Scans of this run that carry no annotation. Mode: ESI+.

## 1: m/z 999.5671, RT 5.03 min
174.0575 : 2, 197.1304 : 2, 282.1811 : 13, 283.1797 : 3, 286.1168 : 2, 328.1649 : 1, 332.1630 : 2, 360.1519 : 10, 361.1571 : 2, 381.2487 : 11, 382.2535 : 2, 395.2574 : 2, 413.2195 : 4, 414.2218 : 2, 417.2103 : 3, 445.2069 : 14, 446.2073 : 5, 466.2997 : 6, 480.3228 : 2, 542.2522 : 1, 553.3715 : 3, 641.3293 : 1, 710.3845 : 1, 726.3772 : 3, 727.3781 : 2, 825.4591 : 2, 910.5077 : 2, 999.5670 : 100

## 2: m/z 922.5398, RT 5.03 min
175.0883 : 2, 282.1794 : 6, 296.1982 : 4, 344.1584 : 2, 360.1537 : 2, 395.2654 : 4, 409.2772 : 3, 413.2157 : 2, 429.2146 : 3, 445.2074 : 3, 482.3372 : 2, 864.4965 : 100, 865.5004 : 52, 866.5056 : 15, 867.5092 : 2, 919.5217 : 2

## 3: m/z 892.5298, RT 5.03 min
159.0942 : 30, 160.0994 : 5, 187.0873 : 8, 197.1281 : 8, 272.1389 : 3, 282.1801 : 38, 283.1835 : 8, 296.1600 : 4, 328.1644 : 67, 329.1668 : 13, 367.2711 : 6, 385.2228 : 8, 386.2318 : 3, 395.2646 : 36, 396.2679 : 10, 413.2171 : 90, 414.2192 : 27, 415.2211 : 4, 480.3195 : 21, 481.3184 : 5, 510.2736 : 3, 609.3428 : 3, 694.3921 : 15, 695.3938 : 5, 807.4861 : 3, 889.5159 : 30, 890.5182 : 21, 892.5299 : 100

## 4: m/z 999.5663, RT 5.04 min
159.0958 : 1, 184.0748 : 1, 191.0839 : 1, 282.1815 : 6, 283.1878 : 1, 286.1169 : 1, 328.1680 : 1, 332.1576 : 1, 360.1568 : 4, 361.1648 : 1, 381.2462 : 3, 382.2503 : 1, 395.2634 : 2, 411.2570 : 1, 413.2129 : 1, 417.2104 : 1, 429.2144 : 1, 445.2065 : 6, 446.2052 : 1, 466.3035 : 2, 480.3154 : 1, 481.3137 : 1, 553.3732 : 1, 726.3797 : 1, 825.4473 : 1, 910.4978 : 1, 997.5481 : 1, 999.5677 : 100

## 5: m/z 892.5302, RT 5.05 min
159.0934 : 32, 187.0861 : 9, 197.1300 : 8, 198.1349 : 4, 282.1817 : 43, 283.1800 : 7, 296.1534 : 6, 328.1652 : 58, 329.1693 : 8, 342.1845 : 10, 385.2239 : 13, 395.2654 : 46, 396.2690 : 8, 413.2179 : 100, 414.2202 : 28, 417.2153 : 5, 427.2343 : 8, 428.2370 : 4, 480.3167 : 28, 482.3344 : 5, 516.3123 : 4, 609.3336 : 6, 694.3958 : 15, 695.4018 : 6, 808.4778 : 5, 889.5211 : 77, 890.5227 : 57, 892.5321 : 63

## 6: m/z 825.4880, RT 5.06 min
120.0831 : 15, 169.1365 : 5, 184.0779 : 6, 197.1299 : 28, 282.1825 : 96, 283.1825 : 21, 289.1552 : 76, 290.1558 : 7, 339.2365 : 5, 346.1732 : 16, 346.2097 : 19, 347.1837 : 6, 347.2130 : 5, 367.2318 : 83, 368.2380 : 18, 374.2068 : 100, 375.2091 : 33, 395.2648 : 8, 452.2840 : 14, 453.2981 : 5, 454.3082 : 6, 471.2540 : 9, 542.2939 : 4, 570.3164 : 7, 655.3809 : 15, 656.3782 : 8, 740.4383 : 9, 741.4393 : 9

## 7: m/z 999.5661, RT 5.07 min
191.0821 : 1, 282.1817 : 1, 328.1632 : 1, 332.1666 : 1, 354.2371 : 2, 360.1598 : 1, 395.2604 : 1, 411.2577 : 1, 413.2167 : 1, 417.2120 : 1, 425.2780 : 2, 426.2791 : 1, 429.2161 : 1, 445.2071 : 1, 480.3220 : 1, 482.2945 : 1, 539.3199 : 3, 540.3179 : 1, 587.3516 : 1, 638.3888 : 2, 639.3876 : 1, 709.4250 : 1, 710.3873 : 1, 766.4429 : 1, 767.4510 : 1, 872.5178 : 1, 879.5386 : 1, 999.5654 : 100

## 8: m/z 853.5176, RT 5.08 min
120.0841 : 14, 169.1391 : 7, 184.0738 : 3, 197.1295 : 19, 198.1307 : 3, 233.1258 : 3, 282.1812 : 82, 283.1801 : 12, 289.1541 : 40, 290.1580 : 15, 296.2001 : 4, 346.2108 : 15, 347.2132 : 5, 367.2703 : 4, 374.2066 : 100, 375.2107 : 24, 376.2107 : 3, 395.2635 : 34, 396.2683 : 9, 471.2592 : 10, 480.3189 : 13, 481.3206 : 6, 570.3265 : 5, 655.3804 : 21, 656.3849 : 9, 768.4764 : 5, 769.4641 : 2, 853.5148 : 3

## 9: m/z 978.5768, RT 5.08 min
159.0936 : 12, 197.1305 : 3, 282.1809 : 20, 283.1858 : 4, 296.1588 : 3, 328.1649 : 34, 329.1691 : 8, 353.2552 : 3, 381.2484 : 41, 382.2525 : 8, 385.2219 : 7, 386.2295 : 3, 413.2168 : 100, 414.2205 : 25, 415.2221 : 4, 466.3021 : 39, 467.3051 : 11, 510.2664 : 4, 609.3389 : 5, 694.3918 : 21, 695.3940 : 11, 696.4041 : 3, 793.4609 : 12, 794.4628 : 5, 878.5175 : 15, 879.5202 : 9, 880.5187 : 2, 978.5694 : 14

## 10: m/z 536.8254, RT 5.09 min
129.1061 : 11, 152.0773 : 46, 184.1717 : 21, 212.1658 : 67, 213.1683 : 10, 214.1217 : 6, 242.1498 : 10, 257.1244 : 6, 265.1584 : 20, 269.1858 : 100, 270.1887 : 18, 271.1397 : 10, 271.1807 : 10, 282.1805 : 7, 299.1717 : 19, 322.1783 : 22, 328.1972 : 7, 340.2588 : 25, 356.1916 : 18, 367.2331 : 8, 368.2534 : 49, 369.2565 : 10, 384.2236 : 7, 407.2317 : 9, 441.2439 : 6, 441.2786 : 11, 453.3032 : 14, 469.2759 : 10

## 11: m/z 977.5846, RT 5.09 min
159.0934 : 12, 187.0880 : 4, 282.1812 : 21, 283.1829 : 5, 296.1566 : 3, 328.1638 : 37, 329.1670 : 10, 353.2520 : 3, 381.2486 : 42, 382.2541 : 11, 385.2193 : 7, 413.2173 : 100, 414.2189 : 26, 415.2246 : 3, 466.3014 : 44, 467.3050 : 9, 510.2718 : 4, 609.3384 : 5, 694.3911 : 28, 695.3952 : 10, 793.4592 : 10, 794.4608 : 6, 878.5140 : 17, 879.5179 : 9, 880.5186 : 3, 917.5224 : 4, 973.5546 : 3, 974.5607 : 4

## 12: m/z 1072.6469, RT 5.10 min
152.0767 : 8, 269.1852 : 9, 299.1714 : 8, 322.1772 : 11, 340.2600 : 9, 368.2540 : 52, 369.2579 : 12, 407.2312 : 18, 453.3063 : 100, 454.3097 : 28, 469.2763 : 8, 510.3278 : 17, 540.3157 : 9, 563.3208 : 11, 567.3500 : 53, 568.3528 : 17, 620.3444 : 31, 621.3483 : 11, 666.4193 : 70, 667.4226 : 26, 751.4730 : 83, 752.4766 : 37, 808.4952 : 28, 809.5015 : 13, 861.4924 : 13, 921.5808 : 25, 922.5821 : 13, 1072.6447 : 13

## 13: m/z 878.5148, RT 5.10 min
159.0942 : 47, 160.0985 : 4, 187.0883 : 18, 197.1298 : 11, 211.1456 : 3, 282.1817 : 40, 283.1871 : 7, 284.1579 : 4, 296.1638 : 6, 296.1960 : 18, 328.1644 : 75, 329.1681 : 15, 353.2510 : 7, 374.2061 : 5, 381.2484 : 53, 382.2515 : 13, 385.2258 : 12, 386.2249 : 3, 413.2173 : 100, 414.2203 : 22, 415.2231 : 3, 466.3024 : 16, 467.3109 : 5, 510.2667 : 5, 694.3922 : 13, 695.4001 : 5, 793.4606 : 8, 878.5209 : 5

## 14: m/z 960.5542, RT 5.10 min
197.1288 : 1, 282.1800 : 4, 289.1572 : 1, 298.1799 : 1, 341.1736 : 1, 346.2073 : 1, 374.2087 : 2, 375.2086 : 2, 376.2100 : 1, 390.1959 : 1, 395.2653 : 2, 413.2144 : 1, 453.3011 : 1, 480.3138 : 1, 496.3096 : 2, 513.2838 : 1, 515.2892 : 1, 653.3615 : 1, 655.3668 : 2, 656.3768 : 1, 671.3811 : 2, 672.3792 : 2, 739.4373 : 1, 802.4532 : 1, 803.4628 : 2, 833.4886 : 1, 903.4968 : 1, 960.5542 : 100

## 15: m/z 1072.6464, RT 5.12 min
152.0784 : 8, 265.1600 : 6, 269.1854 : 7, 322.1776 : 10, 340.2576 : 10, 368.2527 : 54, 369.2556 : 12, 407.2305 : 18, 453.3055 : 100, 454.3083 : 28, 506.3018 : 7, 510.3257 : 18, 540.3127 : 9, 563.3208 : 7, 567.3507 : 50, 568.3521 : 16, 620.3431 : 30, 621.3453 : 11, 666.4182 : 54, 667.4211 : 23, 751.4711 : 65, 752.4749 : 29, 808.4908 : 19, 809.4972 : 7, 861.4883 : 9, 921.5769 : 17, 922.5850 : 7, 1072.6561 : 6

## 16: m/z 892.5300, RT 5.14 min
159.0949 : 30, 160.0996 : 3, 169.1347 : 4, 184.0746 : 3, 187.0875 : 9, 197.1298 : 11, 272.1396 : 4, 282.1807 : 45, 283.1848 : 8, 296.1601 : 4, 328.1655 : 63, 329.1682 : 16, 367.2659 : 4, 385.2216 : 12, 386.2248 : 2, 395.2651 : 36, 396.2666 : 10, 413.2174 : 100, 414.2199 : 25, 415.2217 : 3, 480.3163 : 22, 481.3215 : 7, 510.2690 : 4, 609.3361 : 4, 694.3928 : 14, 695.4000 : 6, 807.4777 : 5, 892.5345 : 4

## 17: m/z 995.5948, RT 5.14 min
159.0941 : 8, 175.0891 : 12, 197.1304 : 12, 270.1254 : 7, 282.1813 : 86, 283.1841 : 15, 296.1599 : 18, 328.1660 : 16, 344.1599 : 47, 345.1636 : 9, 367.2668 : 7, 395.2644 : 79, 396.2684 : 19, 401.2180 : 16, 413.2174 : 43, 414.2198 : 18, 429.2128 : 100, 430.2151 : 21, 480.3167 : 72, 481.3199 : 22, 567.3858 : 23, 568.3875 : 8, 694.3945 : 13, 710.3870 : 28, 711.3896 : 10, 823.4729 : 11, 908.5223 : 24, 909.5291 : 12

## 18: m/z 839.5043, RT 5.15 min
120.0849 : 17, 169.1346 : 7, 197.1293 : 19, 198.1405 : 3, 282.1804 : 83, 283.1832 : 13, 289.1544 : 48, 290.1563 : 10, 296.1940 : 5, 346.2112 : 20, 347.2143 : 4, 353.2557 : 9, 374.2059 : 100, 375.2115 : 20, 376.2096 : 4, 381.2480 : 47, 382.2545 : 9, 466.3024 : 18, 467.3058 : 7, 468.3166 : 3, 471.2583 : 7, 472.2708 : 2, 570.3331 : 7, 571.3221 : 4, 655.3827 : 19, 656.3835 : 7, 754.4480 : 7, 839.5005 : 3

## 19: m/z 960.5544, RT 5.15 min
184.0780 : 1, 256.1372 : 1, 282.1785 : 2, 328.1621 : 1, 341.1791 : 3, 342.1805 : 1, 391.1634 : 1, 395.2705 : 1, 408.1850 : 1, 413.2141 : 1, 426.2343 : 3, 440.2498 : 1, 453.1893 : 1, 453.2375 : 1, 480.3127 : 1, 481.3034 : 1, 484.3143 : 1, 485.3185 : 1, 499.3019 : 1, 554.2971 : 1, 587.3535 : 1, 639.3420 : 2, 724.3985 : 2, 802.4506 : 2, 803.4438 : 1, 804.4502 : 1, 942.5499 : 1, 960.5559 : 100

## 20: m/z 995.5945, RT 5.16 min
159.0946 : 11, 175.0888 : 9, 282.1811 : 76, 283.1839 : 15, 296.1601 : 14, 328.1651 : 41, 329.1680 : 11, 344.1602 : 35, 367.2713 : 9, 385.2217 : 9, 395.2641 : 81, 396.2688 : 23, 401.2167 : 10, 411.1995 : 12, 413.2176 : 100, 414.2196 : 39, 429.2128 : 62, 430.2159 : 17, 480.3175 : 73, 481.3204 : 27, 567.3837 : 19, 694.3922 : 27, 695.3967 : 18, 710.3871 : 23, 808.4780 : 9, 892.5287 : 15, 893.5342 : 11, 908.5296 : 15

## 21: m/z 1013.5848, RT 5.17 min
175.0878 : 2, 191.0845 : 1, 197.1302 : 3, 258.1237 : 4, 282.1812 : 16, 283.1839 : 2, 286.1178 : 5, 360.1545 : 6, 367.2672 : 1, 393.2100 : 1, 395.2649 : 11, 396.2668 : 3, 417.2115 : 2, 427.1975 : 3, 445.2071 : 12, 446.2106 : 3, 480.3180 : 9, 481.3183 : 3, 567.2916 : 4, 567.3887 : 3, 641.3310 : 2, 680.3762 : 1, 726.3856 : 5, 727.3876 : 2, 839.4731 : 2, 924.5236 : 4, 925.5189 : 1, 1013.5842 : 100

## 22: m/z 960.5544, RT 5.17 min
282.1797 : 2, 341.1821 : 1, 355.1924 : 1, 376.2526 : 1, 390.1963 : 1, 395.2661 : 1, 398.2434 : 2, 413.2262 : 1, 426.2361 : 1, 440.2519 : 1, 488.7706 : 1, 515.2815 : 1, 587.3527 : 1, 639.3474 : 1, 653.3619 : 1, 724.3950 : 1, 775.4457 : 1, 776.4366 : 1, 802.4506 : 1, 803.4397 : 1, 960.5571 : 100

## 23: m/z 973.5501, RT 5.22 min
159.0938 : 3, 197.1291 : 2, 282.1813 : 9, 283.1826 : 1, 296.1614 : 1, 296.1934 : 1, 328.1654 : 9, 329.1676 : 2, 355.1946 : 1, 367.2700 : 1, 385.2213 : 2, 390.2013 : 1, 395.2654 : 7, 396.2675 : 1, 398.2408 : 3, 409.2816 : 1, 413.2173 : 21, 414.2203 : 7, 440.2487 : 1, 510.2674 : 1, 609.3398 : 1, 653.3619 : 1, 685.3934 : 1, 694.3924 : 5, 695.3945 : 2, 807.4734 : 1, 824.4377 : 1, 973.5516 : 100

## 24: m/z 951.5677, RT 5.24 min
159.0941 : 11, 197.1288 : 10, 282.1808 : 87, 283.1830 : 10, 289.1547 : 27, 328.1649 : 31, 346.2104 : 12, 367.2325 : 48, 368.2386 : 9, 374.2060 : 100, 375.2096 : 21, 385.2248 : 8, 395.2647 : 46, 396.2667 : 12, 413.2173 : 69, 414.2205 : 18, 452.2862 : 15, 480.3173 : 37, 481.3195 : 9, 570.3250 : 8, 655.3818 : 50, 656.3826 : 19, 694.3923 : 15, 768.4631 : 18, 779.4470 : 17, 853.5181 : 21, 854.5254 : 9, 864.4959 : 9

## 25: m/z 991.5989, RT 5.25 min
159.0942 : 9, 187.0882 : 3, 282.1808 : 23, 283.1841 : 4, 296.1596 : 4, 328.1647 : 35, 329.1678 : 8, 367.2686 : 3, 385.2220 : 8, 395.2641 : 39, 396.2682 : 9, 413.2169 : 100, 414.2202 : 25, 415.2225 : 4, 480.3167 : 38, 481.3202 : 11, 510.2710 : 4, 609.3396 : 5, 694.3926 : 33, 695.3971 : 13, 696.3978 : 3, 807.4780 : 14, 808.4800 : 7, 892.5310 : 21, 893.5342 : 10, 894.5369 : 4, 974.5762 : 4, 975.5751 : 2

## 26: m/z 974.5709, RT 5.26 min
159.0953 : 1, 270.1461 : 1, 282.1812 : 2, 328.1653 : 2, 355.1955 : 2, 356.2029 : 1, 374.2050 : 1, 385.2246 : 1, 395.2615 : 1, 413.2164 : 3, 414.2187 : 1, 440.2482 : 2, 441.2500 : 1, 480.3184 : 1, 515.2757 : 1, 653.3636 : 1, 654.3680 : 1, 694.3911 : 1, 738.4163 : 2, 739.4193 : 1, 810.4153 : 3, 811.4162 : 1, 824.4236 : 1, 847.5128 : 1, 875.4966 : 1, 893.5089 : 1, 974.5694 : 100

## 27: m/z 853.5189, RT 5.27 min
120.0847 : 14, 169.1360 : 6, 197.1303 : 17, 233.1290 : 3, 282.1809 : 87, 283.1839 : 13, 289.1546 : 41, 290.1578 : 8, 346.2119 : 15, 347.2137 : 3, 367.2697 : 6, 374.2065 : 100, 375.2092 : 23, 376.2124 : 3, 395.2637 : 43, 396.2666 : 11, 471.2594 : 8, 472.2633 : 2, 480.3168 : 21, 481.3191 : 5, 570.3270 : 7, 571.3322 : 3, 655.3801 : 27, 656.3830 : 10, 657.3855 : 3, 768.4639 : 5, 853.5190 : 4

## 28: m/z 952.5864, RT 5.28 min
120.0846 : 5, 197.1303 : 7, 282.1814 : 60, 283.1853 : 10, 289.1541 : 22, 290.1583 : 5, 346.2122 : 12, 367.2670 : 5, 374.2068 : 100, 375.2107 : 21, 376.2122 : 3, 385.1854 : 4, 395.2644 : 46, 396.2670 : 12, 413.2185 : 3, 471.2589 : 8, 480.3174 : 41, 481.3202 : 12, 570.3279 : 10, 571.3319 : 3, 655.3815 : 58, 656.3848 : 23, 657.3918 : 4, 768.4677 : 20, 769.4683 : 8, 853.5195 : 28, 854.5222 : 14, 855.5253 : 4

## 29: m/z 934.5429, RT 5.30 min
120.0846 : 1, 197.1305 : 1, 282.1809 : 9, 283.1839 : 1, 289.1536 : 3, 313.1877 : 1, 346.2115 : 1, 374.2060 : 9, 375.2121 : 2, 395.2657 : 4, 396.2696 : 1, 398.2397 : 1, 471.2592 : 1, 570.3276 : 1, 611.3516 : 1, 655.3806 : 4, 656.3811 : 2, 696.4034 : 1, 768.4681 : 1, 769.4777 : 1, 934.5397 : 100

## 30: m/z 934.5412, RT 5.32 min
120.0840 : 1, 197.1289 : 2, 282.1807 : 9, 283.1853 : 1, 289.1545 : 3, 290.1551 : 1, 313.1855 : 1, 346.2129 : 1, 367.2717 : 1, 368.2578 : 1, 374.2076 : 10, 375.2130 : 2, 395.2639 : 3, 396.2726 : 1, 398.2375 : 1, 427.1956 : 1, 561.3369 : 1, 570.3300 : 1, 611.3546 : 1, 655.3837 : 3, 656.3800 : 1, 657.3919 : 1, 769.4813 : 1, 934.5396 : 100

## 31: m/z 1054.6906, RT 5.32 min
242.1482 : 4, 269.1866 : 11, 299.1707 : 6, 340.2577 : 12, 356.1894 : 5, 368.2538 : 55, 369.2578 : 13, 384.2245 : 7, 453.3063 : 100, 454.3101 : 33, 469.2799 : 5, 510.3291 : 16, 511.3292 : 6, 540.3145 : 9, 567.3495 : 56, 568.3522 : 18, 602.3860 : 6, 666.4194 : 59, 667.4224 : 21, 668.4306 : 5, 751.4739 : 73, 752.4754 : 32, 753.4832 : 6, 808.4956 : 31, 809.4987 : 16, 921.5820 : 25, 922.5806 : 14, 923.5948 : 4

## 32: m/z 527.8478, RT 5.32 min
129.1066 : 13, 134.1218 : 23, 184.1717 : 22, 200.1031 : 7, 212.1651 : 55, 213.1699 : 13, 214.1210 : 10, 242.1519 : 11, 247.2037 : 5, 257.1272 : 10, 269.1867 : 100, 270.1905 : 16, 271.1410 : 9, 271.1768 : 10, 282.1813 : 9, 299.1724 : 35, 328.1978 : 11, 340.2589 : 23, 356.1924 : 21, 367.2365 : 8, 368.2537 : 45, 369.2573 : 11, 370.2076 : 7, 384.2251 : 11, 441.2494 : 9, 441.2832 : 13, 453.3075 : 13, 469.2803 : 7

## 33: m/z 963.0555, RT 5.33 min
282.1798 : 18, 328.1650 : 12, 341.1811 : 12, 355.2001 : 11, 381.2482 : 20, 413.2161 : 68, 414.2238 : 13, 440.2505 : 12, 454.2639 : 11, 466.3008 : 27, 553.3707 : 27, 653.3663 : 10, 667.3807 : 16, 694.3939 : 14, 708.4129 : 10, 738.4225 : 11, 752.4349 : 29, 753.4391 : 15, 769.4906 : 11, 793.4655 : 23, 802.4516 : 100, 803.4507 : 64, 804.4515 : 22, 837.4858 : 37, 838.4866 : 20, 878.5165 : 48, 879.5162 : 19, 960.5529 : 10

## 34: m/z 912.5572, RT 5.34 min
120.0863 : 8, 184.0751 : 14, 197.1309 : 10, 282.1809 : 85, 283.1828 : 11, 289.1544 : 32, 290.1571 : 5, 346.1759 : 15, 346.2116 : 12, 347.2131 : 4, 367.2329 : 76, 368.2355 : 17, 374.2061 : 100, 375.2086 : 21, 395.2643 : 6, 452.2841 : 17, 453.2865 : 5, 471.2571 : 7, 480.3178 : 5, 539.3578 : 8, 570.3229 : 9, 627.3513 : 11, 655.3812 : 31, 656.3830 : 13, 740.4348 : 28, 741.4331 : 12, 825.4875 : 17, 826.4893 : 8

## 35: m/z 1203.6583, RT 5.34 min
147.0440 : 1, 245.1365 : 1, 257.1226 : 1, 318.1831 : 1, 480.3242 : 1, 495.7683 : 1, 601.3147 : 1, 700.3812 : 1, 705.3853 : 1, 1200.6859 : 1, 1201.7103 : 1, 1203.6576 : 100

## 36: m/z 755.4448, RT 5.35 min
183.1145 : 19, 184.0727 : 30, 217.1346 : 10, 228.1647 : 12, 245.1287 : 52, 246.1294 : 13, 268.1678 : 100, 269.1705 : 24, 285.1827 : 42, 299.1664 : 11, 339.2025 : 55, 340.2092 : 20, 342.1784 : 40, 384.2501 : 32, 424.2580 : 27, 427.2339 : 76, 428.2353 : 15, 469.2998 : 35, 470.2940 : 11, 498.2675 : 14, 511.3238 : 25, 512.2874 : 47, 513.2968 : 15, 526.3236 : 30, 583.3235 : 54, 584.3265 : 12, 668.3817 : 15, 755.4470 : 30

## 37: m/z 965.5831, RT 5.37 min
159.0948 : 12, 270.1444 : 15, 282.1805 : 23, 296.1964 : 21, 328.1652 : 41, 355.1966 : 41, 381.2477 : 57, 382.2518 : 14, 385.2208 : 9, 408.1903 : 11, 413.2166 : 100, 414.2194 : 26, 440.2487 : 53, 466.3009 : 24, 553.3687 : 13, 653.3604 : 33, 654.3658 : 11, 708.4075 : 18, 738.4153 : 37, 739.4161 : 12, 789.4177 : 10, 793.4615 : 25, 794.4645 : 11, 802.4499 : 72, 803.4515 : 25, 851.4996 : 9, 878.5161 : 22, 879.5158 : 10

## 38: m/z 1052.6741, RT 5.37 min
283.1652 : 27, 340.2561 : 14, 368.2528 : 43, 382.2343 : 39, 383.2368 : 13, 453.3060 : 78, 467.2862 : 96, 468.2864 : 24, 471.2516 : 19, 485.2759 : 15, 510.3283 : 14, 567.3479 : 26, 581.3256 : 31, 582.3319 : 16, 666.4185 : 23, 680.3964 : 48, 681.3969 : 14, 751.4706 : 31, 765.4514 : 52, 766.4524 : 24, 767.4658 : 100, 768.4688 : 37, 808.4949 : 15, 822.4693 : 21, 823.4775 : 14, 824.4827 : 25, 935.5573 : 18, 937.5755 : 21

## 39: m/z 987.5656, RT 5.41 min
142.0886 : 1, 170.1920 : 6, 191.0798 : 2, 282.1812 : 4, 283.1839 : 2, 332.1581 : 5, 333.1624 : 2, 355.1968 : 1, 360.2376 : 1, 367.3640 : 2, 374.2050 : 7, 378.2468 : 3, 395.2633 : 3, 413.2147 : 2, 417.2117 : 9, 418.2127 : 3, 429.2471 : 2, 480.3155 : 3, 514.2987 : 2, 557.4122 : 4, 575.4268 : 7, 576.4259 : 3, 655.3787 : 3, 698.3920 : 1, 699.3961 : 2, 802.4487 : 1, 896.5234 : 1, 987.5669 : 100

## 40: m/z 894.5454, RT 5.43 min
159.0941 : 29, 160.0982 : 3, 169.1347 : 4, 184.0749 : 4, 187.0877 : 7, 197.1300 : 12, 244.1443 : 2, 272.1386 : 4, 282.1814 : 43, 283.1853 : 7, 286.2104 : 3, 296.1604 : 4, 328.1653 : 62, 329.1679 : 13, 367.2698 : 3, 385.2233 : 12, 386.2281 : 2, 395.2643 : 17, 396.2678 : 4, 413.2175 : 100, 414.2205 : 25, 415.2232 : 4, 482.3329 : 57, 483.3363 : 16, 510.2698 : 4, 609.3349 : 3, 694.3921 : 11, 695.3956 : 5

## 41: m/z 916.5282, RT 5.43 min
170.1909 : 2, 184.0737 : 1, 378.2462 : 1, 437.1884 : 1, 466.7462 : 1, 504.3156 : 1, 505.3213 : 1, 575.4247 : 1, 916.5292 : 100

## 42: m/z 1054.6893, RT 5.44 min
269.1854 : 6, 315.1677 : 8, 340.2590 : 6, 368.2531 : 23, 369.2556 : 5, 453.3056 : 37, 454.3099 : 10, 467.2844 : 4, 471.2542 : 10, 485.2710 : 13, 486.2752 : 3, 510.3257 : 6, 556.3107 : 3, 557.4129 : 3, 567.3492 : 5, 575.4260 : 4, 602.3839 : 5, 682.4122 : 5, 726.4151 : 4, 767.4665 : 100, 768.4701 : 44, 769.4716 : 9, 824.4890 : 23, 825.4911 : 12, 826.5001 : 3, 937.5734 : 14, 938.5769 : 8, 1036.6774 : 3

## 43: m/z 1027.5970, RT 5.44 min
170.1926 : 4, 171.1940 : 1, 184.0749 : 1, 269.1811 : 1, 296.1878 : 1, 355.1944 : 1, 360.2394 : 1, 368.2499 : 1, 378.2419 : 1, 413.2184 : 1, 427.1979 : 1, 440.2531 : 1, 453.3063 : 2, 454.3029 : 1, 467.3236 : 1, 557.4149 : 2, 558.4136 : 1, 575.4243 : 3, 576.4332 : 1, 597.4061 : 1, 615.3772 : 1, 666.4114 : 1, 900.5247 : 1, 928.5273 : 1, 1024.5895 : 1, 1024.6763 : 3, 1025.6862 : 2, 1027.5990 : 100

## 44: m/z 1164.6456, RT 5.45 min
575.4284 : 1, 590.8097 : 1, 591.3088 : 1, 1164.6477 : 100

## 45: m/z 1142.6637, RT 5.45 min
245.1280 : 6, 268.1649 : 13, 303.1694 : 16, 339.2030 : 8, 360.2263 : 8, 388.2220 : 100, 389.2259 : 26, 424.2542 : 12, 427.2322 : 34, 428.2351 : 9, 485.2760 : 23, 486.2771 : 7, 511.3232 : 20, 512.2856 : 67, 513.2892 : 21, 583.3226 : 31, 584.3281 : 10, 632.3434 : 30, 633.3480 : 11, 668.3768 : 27, 669.3810 : 12, 755.4473 : 22, 756.4528 : 9, 899.5029 : 18, 900.5089 : 12, 970.5402 : 10, 1055.5968 : 17, 1056.6027 : 10

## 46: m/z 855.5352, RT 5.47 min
120.0853 : 13, 169.1356 : 8, 197.1298 : 23, 198.1338 : 3, 199.1451 : 3, 233.1290 : 3, 282.1809 : 98, 283.1844 : 14, 284.1852 : 2, 286.2119 : 3, 289.1553 : 46, 290.1570 : 8, 346.2111 : 15, 347.2151 : 3, 367.2677 : 5, 374.2066 : 100, 375.2112 : 22, 376.2102 : 3, 395.2639 : 23, 396.2670 : 5, 471.2596 : 8, 472.2632 : 3, 482.3322 : 47, 483.3367 : 13, 570.3284 : 8, 571.3329 : 3, 655.3811 : 20, 656.3848 : 7

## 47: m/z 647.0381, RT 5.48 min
128.0737 : 7, 152.0763 : 10, 159.0946 : 8, 169.1356 : 12, 197.1289 : 20, 199.1088 : 54, 214.1196 : 14, 242.1518 : 10, 262.1221 : 8, 263.1037 : 9, 270.1454 : 94, 271.1475 : 12, 280.1303 : 9, 282.1810 : 55, 283.1849 : 9, 299.1713 : 28, 318.3015 : 7, 355.1971 : 100, 356.1997 : 19, 384.2226 : 21, 391.1639 : 10, 395.2606 : 14, 412.2537 : 9, 440.2497 : 33, 441.2531 : 11, 481.2764 : 8, 524.3049 : 7, 612.3704 : 8

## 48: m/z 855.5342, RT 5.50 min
120.0846 : 18, 169.1361 : 7, 197.1306 : 20, 211.1473 : 6, 233.1311 : 3, 282.1812 : 78, 283.1849 : 12, 289.1543 : 45, 290.1589 : 10, 296.1969 : 20, 297.1988 : 5, 318.2989 : 18, 319.3027 : 5, 346.2104 : 15, 347.2131 : 3, 367.2681 : 6, 374.2067 : 100, 375.2107 : 26, 376.2136 : 4, 395.2645 : 24, 396.2630 : 4, 471.2611 : 8, 482.3333 : 44, 483.3376 : 14, 570.3261 : 6, 655.3824 : 13, 656.3799 : 3, 669.3900 : 3

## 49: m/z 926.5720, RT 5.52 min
120.0856 : 6, 197.1299 : 8, 282.1810 : 53, 283.1848 : 8, 289.1546 : 28, 290.1581 : 5, 296.1964 : 12, 318.3007 : 4, 346.2105 : 10, 353.2538 : 3, 374.2067 : 100, 375.2093 : 23, 381.2486 : 53, 382.2527 : 11, 466.3017 : 31, 467.3055 : 8, 471.2587 : 8, 553.3714 : 12, 554.3743 : 3, 570.3267 : 9, 655.3813 : 37, 656.3852 : 14, 669.3971 : 8, 754.4514 : 21, 755.4533 : 9, 839.5025 : 22, 840.5074 : 10, 841.5130 : 3

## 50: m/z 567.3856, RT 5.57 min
169.1355 : 36, 170.1351 : 3, 171.1509 : 3, 173.1298 : 5, 183.1526 : 4, 184.0748 : 2, 197.1295 : 42, 198.1323 : 9, 199.1434 : 4, 211.1444 : 4, 212.1692 : 6, 214.1183 : 2, 243.1489 : 2, 263.1610 : 2, 266.1861 : 3, 269.1838 : 8, 282.1815 : 100, 283.1827 : 15, 284.1922 : 2, 296.1958 : 6, 340.2175 : 4, 367.2704 : 8, 368.2697 : 4, 395.2659 : 24, 396.2694 : 9, 480.3153 : 7, 481.3172 : 3, 525.3008 : 3

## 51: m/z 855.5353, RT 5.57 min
120.0841 : 14, 169.1371 : 13, 184.0739 : 7, 197.1304 : 23, 233.1276 : 5, 282.1815 : 96, 283.1823 : 18, 286.2154 : 3, 289.1548 : 48, 290.1582 : 8, 318.2981 : 4, 346.2119 : 20, 347.2186 : 5, 367.2658 : 5, 374.2066 : 100, 375.2107 : 27, 376.2099 : 3, 395.2626 : 22, 396.2652 : 8, 440.2452 : 3, 471.2616 : 12, 472.2593 : 3, 482.3342 : 49, 483.3393 : 10, 484.3425 : 4, 570.3246 : 5, 655.3784 : 16, 656.3840 : 6

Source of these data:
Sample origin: Trachymyrmex septentrionalis fungus garden with Trichoderma
Instrument: impact
Material: fungus garden
Extract: dichloromethane-methanol 2:1
Dataset: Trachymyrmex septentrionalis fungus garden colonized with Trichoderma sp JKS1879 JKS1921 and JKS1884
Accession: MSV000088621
